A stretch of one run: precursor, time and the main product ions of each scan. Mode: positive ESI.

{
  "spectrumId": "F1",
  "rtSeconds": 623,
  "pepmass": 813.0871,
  "mz_array": [87.048, 117.095, 157.101, 184.075, 233.169, 389.252, 447.284, 621.422, 679.456],
  "intensity_array": [15, 15, 30, 100, 17, 17, 20, 23, 26]
}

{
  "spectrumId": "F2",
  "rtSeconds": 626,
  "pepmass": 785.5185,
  "mz_array": [87.046, 184.074, 417.251, 476.290, 533.330, 591.375, 762.523, 763.021, 763.517, 785.516],
  "intensity_array": [3, 32, 2, 2, 3, 3, 4, 3, 2, 100]
}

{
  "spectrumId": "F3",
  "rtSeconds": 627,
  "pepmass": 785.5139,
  "mz_array": [87.045, 184.074, 417.254, 533.330, 591.386, 649.413, 762.512, 763.015, 783.038, 785.514],
  "intensity_array": [2, 19, 2, 2, 2, 2, 2, 2, 2, 100]
}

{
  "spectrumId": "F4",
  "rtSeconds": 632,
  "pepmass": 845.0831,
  "mz_array": [175.133, 186.123, 389.252, 505.334, 563.381, 621.427, 679.461, 737.514, 843.567, 845.083],
  "intensity_array": [3, 2, 2, 2, 2, 2, 2, 2, 8, 100]
}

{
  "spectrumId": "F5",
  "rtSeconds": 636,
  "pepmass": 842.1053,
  "mz_array": [184.072, 186.125, 389.254, 447.295, 505.324, 563.372, 679.459, 738.505, 795.538, 815.048],
  "intensity_array": [39, 57, 49, 100, 42, 34, 37, 40, 49, 40]
}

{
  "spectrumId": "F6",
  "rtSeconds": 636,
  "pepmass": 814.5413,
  "mz_array": [157.125, 184.071, 417.252, 475.289, 707.457, 765.492, 791.545, 814.535],
  "intensity_array": [2, 5, 3, 4, 3, 2, 3, 100]
}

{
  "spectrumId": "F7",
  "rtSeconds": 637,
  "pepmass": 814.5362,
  "mz_array": [87.045, 184.076, 200.121, 417.237, 475.289, 649.416, 707.445, 791.544, 792.038, 814.536],
  "intensity_array": [2, 4, 3, 2, 2, 3, 2, 3, 3, 100]
}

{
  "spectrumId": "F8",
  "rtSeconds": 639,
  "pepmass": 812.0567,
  "mz_array": [87.046, 184.077, 417.253, 475.291, 533.333, 591.384, 649.405, 707.464, 791.508, 792.020],
  "intensity_array": [60, 65, 65, 100, 56, 89, 82, 90, 61, 67]
}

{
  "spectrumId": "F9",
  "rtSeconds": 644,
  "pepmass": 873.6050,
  "mz_array": [117.093, 186.125, 389.250, 447.300, 505.331, 621.423, 679.469, 873.601],
  "intensity_array": [2, 3, 3, 2, 4, 2, 2, 100]
}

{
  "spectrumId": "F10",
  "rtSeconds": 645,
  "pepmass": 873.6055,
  "mz_array": [331.218, 389.251, 447.295, 505.334, 563.377, 621.424, 679.473, 738.510, 795.557, 873.604],
  "intensity_array": [2, 2, 1, 3, 1, 2, 2, 2, 2, 100]
}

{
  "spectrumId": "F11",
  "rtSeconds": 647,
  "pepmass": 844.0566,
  "mz_array": [359.206, 417.244, 475.290, 533.339, 591.378, 707.467, 765.495, 820.564, 821.062, 844.057],
  "intensity_array": [1, 4, 4, 3, 2, 2, 2, 2, 2, 100]
}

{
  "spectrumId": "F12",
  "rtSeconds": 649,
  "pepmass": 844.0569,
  "mz_array": [417.247, 475.289, 533.322, 591.377, 649.418, 707.455, 766.504, 820.548, 821.057, 844.058],
  "intensity_array": [2, 3, 2, 3, 3, 2, 2, 2, 2, 100]
}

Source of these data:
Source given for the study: food metagenome
Acquired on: maXis
Study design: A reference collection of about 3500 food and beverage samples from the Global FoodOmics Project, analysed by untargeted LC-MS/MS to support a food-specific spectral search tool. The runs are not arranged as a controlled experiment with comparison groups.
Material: food and beverage
Extract: ethanol
Method: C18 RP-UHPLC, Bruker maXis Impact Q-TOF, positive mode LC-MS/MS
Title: Global Foodomics dataset 3500
Tags: food
